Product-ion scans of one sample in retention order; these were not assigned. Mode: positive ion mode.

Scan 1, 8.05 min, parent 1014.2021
mz = [355.0686, 929.2313, 930.2243, 931.2263, 932.2221, 933.2186, 934.2249]
rel = [5, 92, 100, 85, 42, 16, 9]

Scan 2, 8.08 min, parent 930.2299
mz = [299.0630, 300.0627, 301.0601, 355.0704, 356.0707, 357.0678, 358.0672, 359.0293, 361.0278, 371.1028, 372.1037, 373.1007, 431.0855, 930.2272]
rel = [52, 30, 33, 100, 78, 91, 39, 47, 33, 54, 38, 58, 33, 34]

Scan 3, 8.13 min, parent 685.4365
mz = [685.4364]
rel = [100]

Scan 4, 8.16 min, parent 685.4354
mz = [685.4357]
rel = [100]

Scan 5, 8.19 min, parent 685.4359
mz = [685.4354]
rel = [100]

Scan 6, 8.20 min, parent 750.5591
mz = [86.0983, 87.1039, 88.1132, 89.1180, 90.0920, 495.2704, 496.2695, 551.3314, 552.3794, 553.3411, 607.3912, 608.3874, 663.4569]
rel = [33, 4, 100, 8, 4, 16, 5, 16, 4, 5, 26, 7, 16]

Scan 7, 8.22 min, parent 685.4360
mz = [685.4362]
rel = [100]

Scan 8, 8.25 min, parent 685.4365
mz = [685.4363]
rel = [100]

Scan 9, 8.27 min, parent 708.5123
mz = [439.2024, 495.2646, 496.2698, 551.3291, 552.3320, 553.3398, 607.3933, 608.3935, 609.3965, 663.4566, 664.4598, 665.4534]
rel = [13, 85, 19, 95, 47, 11, 100, 45, 6, 100, 27, 9]

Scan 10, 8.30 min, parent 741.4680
mz = [439.2089, 495.2665, 496.2685, 551.3284, 552.3309, 553.3354, 607.3896, 608.3972, 609.3998, 663.4532, 664.4556, 665.4622, 685.4354, 686.4347]
rel = [9, 76, 24, 100, 45, 7, 96, 46, 14, 72, 36, 10, 14, 8]

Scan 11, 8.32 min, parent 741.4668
mz = [439.2029, 495.2659, 496.2695, 551.3273, 552.3318, 553.3399, 607.3906, 608.3936, 609.3964, 663.4530, 664.4562, 665.4616, 685.4340, 686.4425]
rel = [11, 68, 25, 100, 40, 8, 90, 45, 8, 73, 26, 10, 11, 5]

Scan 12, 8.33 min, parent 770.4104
mz = [685.4333, 686.4357, 687.4443]
rel = [100, 44, 12]

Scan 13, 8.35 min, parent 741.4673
mz = [76.0776, 439.2038, 495.2662, 496.2693, 551.3289, 552.3336, 553.3331, 607.3910, 608.3939, 609.3998, 663.4540, 664.4558, 665.4604, 685.4351]
rel = [7, 14, 85, 22, 100, 29, 5, 89, 37, 12, 58, 26, 7, 12]

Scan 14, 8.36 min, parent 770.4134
mz = [685.4358, 686.4395, 687.4424]
rel = [100, 52, 11]

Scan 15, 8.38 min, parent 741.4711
mz = [83.0610, 439.2029, 495.2683, 496.2714, 551.3296, 552.3311, 607.3924, 608.3979, 609.3981, 663.4568, 664.4576, 665.4520, 685.4344, 686.4374]
rel = [5, 18, 83, 29, 100, 39, 100, 45, 10, 62, 30, 6, 19, 5]

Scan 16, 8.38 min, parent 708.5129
mz = [439.2047, 440.2144, 495.2682, 496.2693, 551.3284, 552.3331, 607.3926, 608.3934, 609.3979, 663.4507, 664.4583, 665.4564, 708.5076]
rel = [11, 4, 49, 23, 82, 37, 100, 37, 9, 66, 40, 7, 5]

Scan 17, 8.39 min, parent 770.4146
mz = [685.4367, 686.4421, 687.4458]
rel = [100, 45, 10]

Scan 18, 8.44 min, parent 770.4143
mz = [104.1090, 108.0813, 685.4369, 686.4400, 687.4421]
rel = [5, 7, 100, 56, 13]

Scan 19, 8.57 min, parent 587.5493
mz = [353.9355, 355.9305, 579.9307, 585.5307, 587.5500]
rel = [4, 6, 9, 10, 100]

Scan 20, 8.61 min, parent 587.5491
mz = [104.9961, 132.9868, 196.9935, 276.9119, 318.9236, 355.9238, 544.9047, 547.8978, 561.9149, 565.9174, 579.9360, 585.5322, 587.5490]
rel = [4, 3, 4, 4, 6, 4, 3, 4, 6, 6, 5, 12, 100]

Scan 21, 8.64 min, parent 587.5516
mz = [123.0430, 318.9160, 530.3721, 547.8944, 558.0261, 561.9102, 565.9123, 566.9254, 580.9263, 585.2067, 585.5316, 587.5494]
rel = [4, 4, 4, 7, 4, 5, 6, 5, 7, 5, 11, 100]

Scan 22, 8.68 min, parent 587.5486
mz = [123.0443, 237.1123, 329.1526, 355.9312, 416.9832, 547.8965, 565.8992, 579.9453, 580.9261, 585.5251, 587.5496]
rel = [4, 5, 4, 8, 4, 5, 8, 5, 6, 8, 100]

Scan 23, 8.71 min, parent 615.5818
mz = [197.0036, 209.0787, 307.1542, 559.5151, 613.5363, 615.5787]
rel = [5, 5, 4, 3, 6, 100]

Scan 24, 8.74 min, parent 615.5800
mz = [223.0950, 318.9190, 418.9863, 613.4196, 613.5446, 615.5788]
rel = [4, 4, 4, 6, 5, 100]

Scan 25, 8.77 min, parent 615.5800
mz = [162.0629, 239.0966, 615.5795]
rel = [3, 3, 100]

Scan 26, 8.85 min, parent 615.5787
mz = [196.9929, 271.1169, 615.5785]
rel = [3, 2, 100]

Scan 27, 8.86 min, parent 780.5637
mz = [118.0878, 118.1234, 119.1262, 495.2708, 496.2687, 551.3263, 552.3326, 607.3921, 608.3979, 663.4493, 664.4557]
rel = [5, 100, 5, 15, 6, 29, 10, 49, 22, 28, 19]

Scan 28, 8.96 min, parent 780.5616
mz = [116.1460, 118.1229, 439.2011, 495.2643, 496.2741, 551.3299, 552.3348, 607.3937, 608.3953, 609.4156, 663.4500, 664.4499, 665.4562, 777.4903]
rel = [9, 100, 10, 25, 7, 42, 12, 48, 21, 9, 33, 14, 7, 6]

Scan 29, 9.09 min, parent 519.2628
mz = [181.0861, 196.9943, 237.1065, 291.2389, 391.2113, 517.3681, 519.2616]
rel = [5, 9, 5, 4, 4, 7, 100]

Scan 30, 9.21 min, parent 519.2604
mz = [184.8909, 196.9989, 517.3696, 519.2592]
rel = [10, 3, 7, 100]

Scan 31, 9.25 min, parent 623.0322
mz = [107.9688, 289.9444, 331.9529, 393.9702, 413.9726, 415.9757, 455.9854, 475.9941, 477.9883, 494.0055, 540.0056, 541.0092, 558.0174, 623.0312]
rel = [7, 7, 7, 12, 12, 9, 19, 15, 32, 6, 76, 10, 29, 100]

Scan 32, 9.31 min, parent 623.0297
mz = [172.9802, 186.9967, 230.9357, 254.9836, 266.8917, 393.9662, 413.9739, 415.9760, 455.9869, 475.9951, 477.9908, 540.0078, 558.0162, 623.0331]
rel = [8, 16, 8, 18, 8, 17, 12, 8, 14, 23, 36, 72, 30, 100]

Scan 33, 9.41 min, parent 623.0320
mz = [289.9443, 331.9531, 351.9604, 353.9549, 393.9721, 413.9770, 415.9708, 455.9876, 475.9934, 477.9889, 540.0071, 541.0107, 558.0162, 623.0320]
rel = [8, 11, 8, 7, 22, 17, 11, 24, 24, 41, 93, 12, 36, 100]

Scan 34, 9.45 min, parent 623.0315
mz = [289.9447, 331.9547, 351.9596, 393.9717, 413.9765, 415.9718, 455.9861, 457.9829, 475.9929, 477.9903, 540.0059, 541.0073, 558.0161, 623.0316]
rel = [6, 9, 7, 18, 11, 13, 15, 6, 17, 37, 85, 10, 34, 100]

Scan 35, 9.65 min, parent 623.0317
mz = [289.9449, 331.9541, 351.9596, 353.9559, 393.9698, 413.9782, 415.9734, 455.9876, 475.9946, 477.9888, 540.0063, 541.0082, 558.0168, 623.0322]
rel = [6, 8, 8, 5, 18, 12, 12, 14, 18, 31, 84, 8, 28, 100]

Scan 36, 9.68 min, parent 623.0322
mz = [289.9441, 331.9531, 351.9595, 393.9707, 413.9762, 415.9727, 455.9869, 457.9826, 475.9949, 477.9900, 540.0064, 541.0089, 558.0190, 623.0320]
rel = [5, 10, 6, 16, 10, 13, 15, 5, 16, 33, 80, 10, 26, 100]

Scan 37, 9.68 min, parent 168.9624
mz = [72.9386, 90.9042, 90.9493, 92.9945, 100.0021, 101.0014, 101.9998, 103.0000, 108.0177, 108.9155, 109.0144, 110.0099, 134.9194, 153.8963]
rel = [9, 20, 8, 9, 40, 19, 23, 9, 100, 11, 31, 11, 9, 13]

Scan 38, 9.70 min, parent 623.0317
mz = [289.9428, 331.9536, 351.9603, 393.9720, 413.9786, 415.9721, 455.9883, 457.9833, 475.9935, 477.9891, 540.0065, 541.0084, 558.0167, 623.0321]
rel = [4, 6, 5, 15, 10, 12, 12, 4, 15, 30, 81, 10, 27, 100]

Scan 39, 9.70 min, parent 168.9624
mz = [90.9041, 90.9477, 100.0027, 101.0042, 102.0008, 108.0175, 108.9151, 109.0147, 110.0112, 117.0220, 120.9830, 134.9204, 138.9908, 151.9980]
rel = [22, 6, 33, 34, 29, 100, 8, 27, 21, 12, 6, 6, 7, 6]

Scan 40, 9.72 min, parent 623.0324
mz = [289.9421, 331.9553, 351.9605, 393.9716, 413.9768, 415.9742, 455.9874, 457.9826, 475.9948, 477.9890, 540.0065, 541.0065, 558.0164, 623.0323]
rel = [6, 8, 7, 19, 14, 11, 16, 5, 18, 31, 87, 9, 31, 100]

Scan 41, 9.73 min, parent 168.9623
mz = [90.9041, 90.9478, 100.0025, 101.0049, 102.0007, 102.9968, 108.0174, 108.9149, 109.0089, 110.0116, 117.0255, 134.9212, 152.0008, 159.0118]
rel = [12, 6, 33, 20, 14, 9, 100, 7, 15, 8, 8, 6, 6, 6]

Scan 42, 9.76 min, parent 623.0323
mz = [289.9451, 331.9538, 351.9595, 353.9554, 393.9724, 413.9773, 415.9744, 455.9882, 475.9939, 477.9897, 540.0060, 541.0102, 558.0173, 623.0325]
rel = [6, 9, 7, 5, 17, 13, 12, 18, 22, 36, 90, 11, 32, 100]

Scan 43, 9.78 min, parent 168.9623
mz = [72.9388, 90.9054, 99.0111, 100.0026, 101.0047, 102.0005, 102.9983, 108.0180, 108.9143, 109.0160, 110.0105, 117.0237, 138.0194, 138.9930]
rel = [8, 14, 6, 40, 13, 37, 5, 100, 8, 16, 8, 5, 12, 7]

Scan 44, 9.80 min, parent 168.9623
mz = [90.9050, 90.9488, 92.9909, 100.0012, 101.0066, 102.0002, 103.0001, 104.0159, 108.0180, 109.0119, 110.0116, 111.0019, 138.0195, 153.8958]
rel = [7, 6, 9, 24, 30, 38, 6, 6, 100, 22, 16, 6, 10, 7]

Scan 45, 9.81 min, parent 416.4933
mz = [150.9498, 152.9477, 155.9356, 168.9644, 170.9581, 179.9645, 188.9692, 197.9784, 215.9831, 216.9905, 275.9924, 296.9046, 373.9622, 414.2711]
rel = [8, 55, 6, 16, 100, 15, 16, 15, 25, 5, 7, 10, 5, 6]

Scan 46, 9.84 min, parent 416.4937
mz = [150.9496, 152.9478, 155.9329, 168.9613, 170.9589, 171.9612, 188.9692, 197.9748, 215.9857, 257.9785, 275.9875, 301.1398, 309.9675, 331.9571]
rel = [6, 46, 7, 11, 100, 10, 15, 17, 14, 13, 6, 6, 6, 7]

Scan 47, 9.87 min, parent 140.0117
mz = [63.9980, 78.9857, 79.0219, 96.0074, 97.0073, 100.0028, 108.0165, 110.0126, 111.0915, 118.0147, 124.9649]
rel = [31, 44, 81, 34, 58, 33, 29, 44, 31, 34, 100]

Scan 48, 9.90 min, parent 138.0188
mz = [78.9979, 79.0223, 86.0050, 91.0568, 95.0101, 96.0091, 97.0092, 104.0144, 107.0022, 110.0089, 116.0067, 116.9980, 118.0154, 125.0106]
rel = [8, 20, 29, 8, 100, 9, 16, 30, 8, 8, 53, 9, 10, 32]

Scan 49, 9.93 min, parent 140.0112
mz = [78.9976, 79.0227, 95.0112, 95.9839, 96.9996, 101.9973, 104.0159, 108.0180, 108.9899, 109.0157, 118.0127, 120.9899, 122.9678, 124.9653]
rel = [49, 100, 73, 23, 35, 28, 31, 24, 34, 22, 45, 39, 36, 63]

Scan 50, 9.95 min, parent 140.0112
mz = [64.0004, 78.9992, 79.0238, 96.0066, 97.0077, 101.9988, 104.0156, 104.9611, 109.0125, 116.0045, 117.0243, 118.0171, 122.9851, 124.9655]
rel = [33, 46, 85, 22, 70, 21, 19, 19, 31, 21, 20, 100, 21, 47]

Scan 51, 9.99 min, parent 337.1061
mz = [101.9507, 119.9611, 134.9573, 137.9711, 150.9529, 152.9672, 155.9817, 178.9471, 179.9645, 196.9574, 197.9754, 198.9888, 215.9861, 258.9897]
rel = [48, 19, 24, 18, 10, 18, 10, 21, 52, 47, 99, 13, 100, 8]

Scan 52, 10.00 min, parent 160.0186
mz = [63.9983, 65.9949, 79.0226, 80.0256, 81.0186, 97.0083, 118.0169, 122.0022, 130.0174, 131.0126, 140.9839, 141.9869, 155.0308, 157.0119]
rel = [8, 6, 99, 29, 100, 10, 17, 6, 35, 6, 6, 6, 8, 48]

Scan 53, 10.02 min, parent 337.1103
mz = [101.9520, 119.9638, 134.9592, 136.9542, 137.9734, 150.9530, 152.9697, 155.9849, 178.9499, 179.9675, 196.9606, 197.9777, 198.9897, 215.9883]
rel = [54, 13, 29, 13, 8, 13, 17, 9, 29, 48, 50, 100, 18, 92]

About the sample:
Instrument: impact HD
Sample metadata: run type: standard
Dataset: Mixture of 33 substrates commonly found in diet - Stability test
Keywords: chemical standards, food compounds
MassIVE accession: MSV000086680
